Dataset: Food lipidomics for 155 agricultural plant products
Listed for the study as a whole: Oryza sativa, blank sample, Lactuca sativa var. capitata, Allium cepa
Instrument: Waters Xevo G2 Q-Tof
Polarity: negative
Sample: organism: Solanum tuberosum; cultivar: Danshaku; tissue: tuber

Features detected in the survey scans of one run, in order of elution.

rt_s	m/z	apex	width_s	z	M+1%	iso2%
236	778.564	2.0e2	3	-	-	-
236	1150.678	1.0e2	3	-	-	-
236	695.468	3.1e2	9	-	-	-
236	195.809	2.2e2	4	-	-	-
236	1071.618	1.8e2	3	-	-	-
236	687.464	1.7e2	7	-	-	-
236	819.534	1.1e2	4	-	-	-
237	868.538	2.2e2	14	-	-	-
237	852.504	2.7e2	3	-	-	-
237	299.199	2.5e2	11	-	-	-
239	936.522	2.8e2	6	-	-	-
239	671.463	2.3e2	16	-	-	-
239	785.524	1.2e2	6	-	-	-
242	845.561	1.6e2	6	-	-	-
242	485.287	1.1e2	5	-	-	-
243	691.430	2.0e2	11	-	-	-
244	700.487	4.6e2	9	-	-	-
244	686.491	4.5e2	10	-	-	-
246	120.024	1.2e2	3	-	-	-
247	818.524	4.9e2	5	-	-	-
247	776.529	3.6e2	3	-	-	-
247	977.595	3.5e2	5	-	-	-
247	894.541	2.7e2	11	-	-	-
247	940.531	2.6e2	2	-	-	-
247	191.022	1.1e2	6	-	-	-
248	106.041	3.3e2	5	-	-	-
248	144.881	4.5e2	2	-	-	-
248	773.529	2.9e2	3	-	-	-
248	148.049	2.6e2	3	-	-	-
248	861.559	1.5e2	2	-	-	-
248	121.040	1.3e2	6	-	-	-
248	322.714	1.1e2	10	-	-	-
248	844.534	4.1e2	8	-	-	-
248	778.543	2.5e2	2	-	-	-
248	197.812	2.3e2	3	-	-	-
248	320.716	2.1e2	7	-	-	-
248	136.053	1.6e2	2	-	-	-
249	878.514	2.7e2	9	-	-	-
249	107.025	2.1e2	4	-	-	-
249	319.222	9.7e1	6	-	-	-
249	669.455	3.0e2	3	-	-	-
249	696.458	1.8e2	7	-	-	-
249	838.554	1.4e2	6	-	-	-
250	916.540	2.1e2	6	-	-	-
250	168.989	1.0e2	10	-	-	-
250	871.545	3.5e2	5	-	-	-
250	799.541	2.6e2	4	-	-	-
251	123.059	1.6e2	4	-	-	-
252	1583.109	3.2e2	6	-	-	-
252	1496.059	3.2e2	5	1	41	-
252	191.017	1.5e2	7	-	-	-
254	109.041	4.6e2	11	-	-	-
254	324.711	1.8e2	6	-	-	-
254	1454.064	1.3e2	10	-	-	-
255	107.024	3.9e2	6	-	-	-
255	1560.094	2.6e2	9	1	111	-
256	845.570	2.8e2	6	-	-	-
257	878.507	1.5e2	4	-	-	-
257	918.550	1.3e2	10	-	-	-
258	1570.028	1.0e2	5	-	-	-
259	694.450	4.0e2	7	-	-	-
259	854.514	3.9e2	5	-	-	-
259	750.532	2.7e2	4	-	-	-
259	831.563	1.4e2	4	-	-	-
259	669.447	4.8e2	5	-	-	-
259	870.552	4.5e2	4	-	-	-
259	963.631	3.8e2	5	-	-	-
259	840.574	3.5e2	4	-	-	-
259	842.574	2.2e2	6	-	-	-
260	794.523	3.1e2	4	-	-	-
260	142.881	2.4e2	16	-	-	-
260	485.282	2.2e2	4	-	-	-
260	803.461	1.4e2	9	-	-	-
260	877.490	1.2e2	3	-	-	-
260	749.532	5.0e2	3	-	-	-
260	219.849	2.6e2	3	-	-	-
261	199.805	3.0e2	2	-	-	-
261	824.531	2.2e2	3	-	-	-
261	855.523	1.9e2	3	-	-	-
261	940.538	1.7e2	4	-	-	-
261	904.526	1.4e2	3	-	-	-
262	887.536	2.4e2	3	-	-	-
262	691.433	2.3e2	2	-	-	-
262	729.513	1.9e2	4	-	-	-
262	838.473	2.6e2	3	-	-	-
262	880.551	1.9e2	3	-	-	-
262	842.592	1.9e2	1	-	-	-
262	786.509	1.6e2	2	-	-	-
262	813.553	5.0e2	2	-	-	-
262	871.548	3.2e2	2	-	-	-
262	847.557	3.0e2	2	-	-	-
262	844.568	2.1e2	1	-	-	-
262	144.887	2.1e2	3	-	-	-
262	144.921	1.0e2	2	-	-	-
263	713.504	2.9e2	2	-	-	-
263	766.537	2.9e2	2	-	-	-
263	197.810	3.2e2	7	-	-	-
263	694.461	4.4e2	3	-	-	-
263	808.508	1.7e2	2	-	-	-
264	820.556	3.8e2	2	-	-	-
264	813.540	3.5e2	3	-	-	-
264	790.516	3.3e2	2	-	-	-
264	913.528	2.5e2	2	-	-	-
264	738.505	1.5e2	7	-	-	-
264	790.533	4.5e2	3	-	-	-
264	793.529	4.3e2	2	-	-	-
264	299.202	2.3e2	3	-	-	-
264	137.010	2.1e2	8	-	-	-
265	791.520	2.7e2	4	-	-	-
265	672.466	2.6e2	2	-	-	-
265	159.977	2.1e2	3	-	-	-
265	136.049	1.6e2	4	-	-	-
265	854.581	3.1e2	4	-	-	-
265	789.531	4.9e2	4	-	-	-
265	827.572	4.5e2	1	-	-	-
265	794.543	3.3e2	4	-	-	-
265	670.464	2.6e2	1	-	-	-
265	1058.658	2.5e2	2	-	-	-
265	191.017	1.9e2	4	-	-	-
266	1042.595	4.4e2	4	-	-	-
266	855.538	4.2e2	3	-	-	-
266	1003.668	2.2e2	3	-	-	-
266	144.925	1.8e2	2	-	-	-
266	821.553	1.3e2	2	-	-	-
267	1009.642	4.2e2	2	-	-	-
267	982.620	3.4e2	4	1	78	-
267	768.542	1.9e2	2	-	-	-
267	673.479	1.3e2	4	-	-	-
268	107.026	3.4e2	2	-	-	-
268	793.526	2.3e2	2	-	-	-
268	817.543	3.4e2	4	-	-	-
268	1058.636	2.9e2	4	-	-	-
268	134.894	2.0e2	3	-	-	-
268	1004.658	1.6e2	3	-	-	-
269	1003.660	1.4e2	2	-	-	-
269	320.710	1.3e2	3	-	-	-
269	812.543	3.9e2	4	-	-	-
269	717.525	3.8e2	3	-	-	-
269	820.533	1.8e2	1	-	-	-
269	324.713	1.5e2	7	-	-	-
270	846.560	4.2e2	3	-	-	-
270	842.572	3.4e2	4	-	-	-
270	101.938	2.4e2	3	-	-	-
270	673.468	1.6e2	2	-	-	-
271	200.857	2.0e2	3	-	-	-
271	918.553	2.0e2	2	-	-	-
271	844.550	3.1e2	2	-	-	-
271	160.839	1.5e2	3	-	-	-
271	168.996	1.3e2	1	-	-	-
271	794.530	3.2e2	2	-	-	-
271	837.548	2.1e2	3	-	-	-
271	879.523	1.1e2	3	-	-	-
272	219.847	3.2e2	3	-	-	-
272	191.019	1.8e2	5	-	-	-
272	740.508	1.7e2	2	-	-	-
272	824.554	1.3e2	1	-	-	-
272	137.007	9.7e1	2	-	-	-
272	914.499	4.1e2	2	-	-	-
272	144.882	3.4e2	3	-	-	-
272	956.468	1.3e2	2	-	-	-
273	819.567	3.1e2	2	-	-	-
273	148.051	2.4e2	1	-	-	-
273	320.720	2.0e2	6	-	-	-
273	824.536	2.3e2	4	-	-	-
273	899.528	1.9e2	2	-	-	-
273	136.055	2.3e2	2	-	-	-
274	195.811	4.3e2	4	-	-	-
274	1259.738	2.0e2	3	-	-	-
274	841.566	1.1e2	2	-	-	-
274	843.571	4.5e2	3	-	-	-
274	322.714	3.3e2	3	-	-	-
274	794.545	3.3e2	2	-	-	-
274	806.540	2.8e2	2	-	-	-
274	793.439	2.0e2	2	-	-	-
274	817.551	3.8e2	1	1	57	74
274	912.520	3.2e2	6	-	-	-
274	115.919	1.2e2	3	-	-	-
275	956.486	2.7e2	2	-	-	-
275	221.842	1.5e2	4	-	-	-
275	182.838	1.4e2	3	-	-	-
275	144.924	1.1e2	3	-	-	-
275	800.539	3.3e2	4	-	-	-
275	824.557	2.8e2	3	-	-	-
275	121.040	2.3e2	2	-	-	-
275	842.584	1.9e2	3	-	-	-
275	827.564	3.2e2	2	-	-	-
275	811.528	2.0e2	2	-	-	-
275	844.584	1.6e2	4	-	-	-
276	694.446	3.8e2	3	-	-	-
276	714.501	3.2e2	4	-	-	-
276	111.011	2.8e2	3	-	-	-
276	123.055	1.9e2	6	-	-	-
276	107.023	1.6e2	3	-	-	-
277	827.511	3.5e2	4	-	-	-
277	898.582	2.5e2	4	-	-	-
277	884.558	1.9e2	5	-	-	-
277	836.564	1.2e2	3	-	-	-
278	1487.094	3.0e2	4	-	-	-
278	1486.121	2.1e2	3	-	-	-
279	898.564	3.9e2	2	-	-	-
